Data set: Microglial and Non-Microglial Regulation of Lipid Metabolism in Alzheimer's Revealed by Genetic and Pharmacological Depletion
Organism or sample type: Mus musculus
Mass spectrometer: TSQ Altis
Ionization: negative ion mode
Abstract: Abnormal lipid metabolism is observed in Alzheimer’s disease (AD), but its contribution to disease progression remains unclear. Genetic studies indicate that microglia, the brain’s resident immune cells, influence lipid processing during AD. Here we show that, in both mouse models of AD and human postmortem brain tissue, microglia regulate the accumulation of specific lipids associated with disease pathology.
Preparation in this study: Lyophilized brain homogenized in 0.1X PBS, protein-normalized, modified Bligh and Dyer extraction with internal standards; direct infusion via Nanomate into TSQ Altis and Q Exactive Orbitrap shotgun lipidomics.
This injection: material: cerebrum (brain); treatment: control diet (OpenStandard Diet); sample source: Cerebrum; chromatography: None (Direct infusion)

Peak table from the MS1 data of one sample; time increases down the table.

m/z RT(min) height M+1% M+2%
845.0 0.17 4.0e4 - -
698.0 0.17 3.1e4 - -
586.0 0.17 2.5e4 - -
681.3 0.18 4.0e4 - -
548.1 0.18 2.6e4 - -
648.1 0.18 2.5e4 - -
668.6 0.18 1.8e4 - -
747.1 0.20 6.2e4 - -
782.7 0.20 5.8e4 - -
685.1 0.20 5.6e4 - -
984.1 0.20 4.6e4 - -
988.8 0.20 4.2e4 - -
656.0 0.20 3.1e4 - -
791.2 0.22 8.0e4 - -
917.5 0.22 4.8e4 - -
914.8 0.22 4.7e4 - -
771.2 0.22 4.7e4 - -
879.2 0.22 4.7e4 - -
856.3 0.22 4.2e4 - -
826.1 0.22 3.7e4 - -
848.1 0.22 3.5e4 - -
779.2 0.23 6.0e4 - -
857.2 0.23 5.4e4 82 -
691.1 0.23 4.5e4 - -
762.1 0.23 4.2e4 - -
726.9 0.23 4.1e4 - -
772.1 0.25 4.4e4 - -
753.3 0.25 4.0e4 - -
870.7 0.25 3.8e4 - -
736.8 0.25 3.5e4 - -
938.0 0.25 3.4e4 - -
640.9 0.25 3.0e4 - -
511.9 0.25 2.3e4 - -
954.1 0.27 4.7e4 - -
798.3 0.27 4.5e4 - -
980.8 0.27 4.3e4 - -
833.0 0.27 3.9e4 - -
629.1 0.27 2.7e4 - -
618.1 0.27 2.5e4 - -
552.0 0.27 2.3e4 - -
865.2 0.28 6.5e4 - -
989.2 0.28 5.7e4 - -
977.6 0.28 5.2e4 - -
870.3 0.28 5.1e4 - -
994.4 0.28 4.8e4 - -
905.7 0.28 3.9e4 - -
887.9 0.30 6.1e4 - -
803.1 0.30 4.8e4 - -
947.6 0.30 4.8e4 - -
936.1 0.30 3.5e4 - -
905.4 0.32 5.8e4 - -
909.0 0.32 5.7e4 - -
949.4 0.32 5.4e4 - -
632.3 0.32 5.1e4 - -
607.3 0.32 4.7e4 - -
714.3 0.32 4.4e4 - -
602.7 0.32 4.3e4 - -
966.1 0.32 4.2e4 - -
522.2 0.32 4.0e4 - -
507.5 0.32 3.8e4 - -
797.8 0.33 7.9e4 - -
810.5 0.33 7.1e4 - -
816.7 0.33 7.1e4 - -
957.6 0.33 6.8e4 - -
839.2 0.33 6.5e4 - -
683.3 0.33 5.1e4 - -
903.7 0.33 5.1e4 - -
869.2 0.33 3.9e4 - -
693.3 0.35 9.6e4 - -
761.6 0.35 9.4e4 - -
614.4 0.35 7.1e4 - -
921.9 0.35 7.0e4 - -
917.3 0.35 6.3e4 - -
987.3 0.35 5.2e4 - -
648.4 0.35 4.8e4 - -
655.1 0.35 4.6e4 - -
690.3 0.37 5.1e4 - -
967.0 0.37 3.7e4 - -
826.7 0.38 9.8e4 - -
781.5 0.38 7.2e4 - -
925.4 0.38 6.6e4 - -
756.9 0.38 5.8e4 - -
513.2 0.38 5.6e4 - -
970.4 0.38 5.1e4 - -
851.4 0.38 3.2e4 - -
823.6 0.40 6.6e4 - -
585.3 0.40 5.3e4 - -
665.3 0.40 4.6e4 - -
712.3 0.40 3.9e4 - -
666.3 0.40 3.7e4 - -
997.8 0.40 3.4e4 - -
884.9 0.42 6.7e4 - -
823.2 0.42 5.3e4 - -
946.0 0.42 5.0e4 - -
924.1 0.42 4.8e4 - -
939.4 0.42 4.7e4 - -
998.7 0.42 4.7e4 - -
669.9 0.42 2.9e4 - -
897.8 0.44 6.1e4 - -
735.6 0.44 5.1e4 - -
626.4 0.44 4.9e4 - -
590.4 0.44 4.4e4 - -
804.2 0.44 4.2e4 - -
908.0 0.44 4.1e4 - -
951.5 0.45 6.9e4 - -
782.8 0.45 6.7e4 - -
604.5 0.45 5.2e4 - -
941.9 0.45 5.1e4 - -
990.7 0.45 5.0e4 - -
902.1 0.45 3.5e4 - -
796.6 0.47 1.3e5 - -
733.4 0.47 7.2e4 - -
996.6 0.47 6.6e4 - -
944.7 0.47 5.2e4 - -
556.4 0.47 5.1e4 - -
883.9 0.47 4.9e4 - -
511.1 0.47 4.6e4 - -
937.8 0.47 4.5e4 - -
694.7 0.47 3.7e4 - -
635.1 0.47 3.5e4 - -
952.6 0.49 7.7e4 - -
736.3 0.49 7.3e4 - -
997.3 0.49 5.7e4 - -
912.1 0.49 5.6e4 - -
596.4 0.49 5.5e4 - -
962.7 0.49 5.2e4 - -
926.3 0.49 4.8e4 - -
514.2 0.49 4.4e4 - -
911.2 0.49 4.4e4 - -
906.1 0.49 4.3e4 - -
691.9 0.49 3.8e4 - -
631.7 0.49 3.0e4 - -
839.5 0.50 8.8e4 - -
906.9 0.50 5.5e4 - -
902.6 0.50 5.2e4 - -
983.1 0.50 4.0e4 - -
607.1 0.50 3.9e4 - -
758.0 0.50 3.1e4 - -
929.4 0.52 5.9e4 - -
913.6 0.52 5.5e4 - -
881.1 0.52 5.5e4 - -
950.8 0.52 5.4e4 - -
971.9 0.52 5.0e4 - -
875.8 0.52 3.8e4 - -
949.7 0.52 3.8e4 - -
570.1 0.52 3.2e4 - -
698.8 0.52 3.0e4 - -
752.5 0.54 1.0e5 - -
870.6 0.54 5.8e4 - -
918.8 0.54 5.3e4 - -
978.7 0.54 4.9e4 - -
974.7 0.54 4.6e4 - -
696.4 0.54 3.8e4 - -
869.5 0.55 6.3e4 - -
631.3 0.55 6.0e4 - -
506.3 0.55 5.9e4 - -
545.3 0.55 5.2e4 - -
953.8 0.55 4.6e4 - -
988.2 0.55 4.1e4 - -
573.9 0.55 3.4e4 - -
976.8 0.57 7.1e4 - -
864.2 0.57 6.8e4 - -
879.5 0.57 5.7e4 - -
955.9 0.57 5.4e4 - -
980.7 0.57 5.3e4 70 -
876.1 0.57 4.8e4 - -
691.1 0.57 3.4e4 - -
866.9 0.59 7.5e4 - -
817.8 0.59 6.4e4 - -
785.7 0.59 5.7e4 - -
667.4 0.59 5.0e4 - -
993.5 0.59 4.7e4 - -
913.0 0.59 4.3e4 - -
534.3 0.59 4.1e4 - -
990.2 0.59 3.7e4 - -
620.4 0.60 5.7e4 - -
927.6 0.60 5.4e4 - -
649.6 0.60 5.3e4 - -
696.9 0.60 4.5e4 - -
895.9 0.60 4.3e4 - -
697.5 0.62 5.9e4 - -
942.5 0.62 5.5e4 - -
620.9 0.62 3.9e4 - -
830.9 0.62 3.7e4 - -
824.0 0.64 5.5e4 - -
915.2 0.64 5.4e4 - -
894.5 0.64 4.6e4 - -
932.0 0.64 4.3e4 - -
847.0 0.65 7.4e4 - -
799.3 0.65 6.9e4 - -
755.0 0.65 5.8e4 - -
963.1 0.65 5.1e4 - -
852.1 0.65 5.0e4 - -
594.4 0.65 4.8e4 - -
610.2 0.65 4.1e4 - -
733.9 0.65 3.9e4 - -
803.2 0.67 6.2e4 - -
995.4 0.67 5.1e4 - -
733.1 0.67 4.8e4 - -
956.7 0.67 4.6e4 - -
544.9 0.67 3.7e4 - -
628.3 0.69 5.7e4 - -
625.9 0.69 2.4e4 - -
973.8 0.70 5.1e4 - -
998.5 0.70 4.3e4 - -
983.0 0.70 4.2e4 - -
931.2 0.70 3.9e4 - -
942.1 0.70 3.8e4 - -
881.5 0.72 6.9e4 - -
642.7 0.72 5.7e4 - -
898.0 0.72 5.6e4 - -
817.3 0.72 5.1e4 - -
917.2 0.72 5.0e4 - -
576.3 0.72 4.5e4 - -
935.9 0.72 4.0e4 - -
672.8 0.72 3.9e4 - -
884.0 0.72 3.2e4 - -
914.6 0.74 6.2e4 - -
920.1 0.74 3.0e4 - -
915.0 0.75 6.8e4 - -
874.5 0.75 5.6e4 - -
894.2 0.75 5.0e4 - -
881.1 0.75 4.0e4 - -
710.2 0.75 3.1e4 - -
848.0 0.77 5.5e4 - -
969.7 0.77 4.7e4 - -
983.8 0.77 4.5e4 - -
979.1 0.77 4.1e4 - -
926.0 0.77 3.6e4 - -
982.1 0.77 3.3e4 - -
944.0 0.77 3.2e4 - -
826.4 0.79 6.1e4 - -
828.0 0.79 5.8e4 - -
663.2 0.79 3.8e4 - -
612.6 0.79 3.1e4 - -
952.9 0.80 3.7e4 - -
666.0 0.80 2.8e4 - -
798.4 0.82 7.0e4 - -
975.5 0.82 6.7e4 - -
978.3 0.82 6.2e4 - -
961.2 0.82 5.2e4 - -
846.2 0.82 4.7e4 - -
875.1 0.82 4.3e4 - -
574.6 0.82 3.4e4 - -
951.4 0.84 5.9e4 - -
720.1 0.84 5.3e4 - -
877.2 0.84 5.0e4 - -
960.2 0.84 3.7e4 - -
986.1 0.84 3.3e4 - -
650.0 0.84 3.3e4 - -
833.1 0.85 9.0e4 - -
851.0 0.85 4.5e4 - -
939.2 0.85 4.4e4 - -
803.0 0.85 3.7e4 - -
652.2 0.85 3.4e4 - -
989.2 0.85 3.1e4 - -
660.5 0.87 5.4e4 - -
882.1 0.87 3.8e4 - -
828.7 0.90 6.6e4 - -
899.0 0.92 6.6e4 - -
901.1 0.92 3.9e4 - -
844.0 0.92 2.0e4 - -
744.1 0.94 6.9e4 - -
664.6 0.94 2.8e4 - -
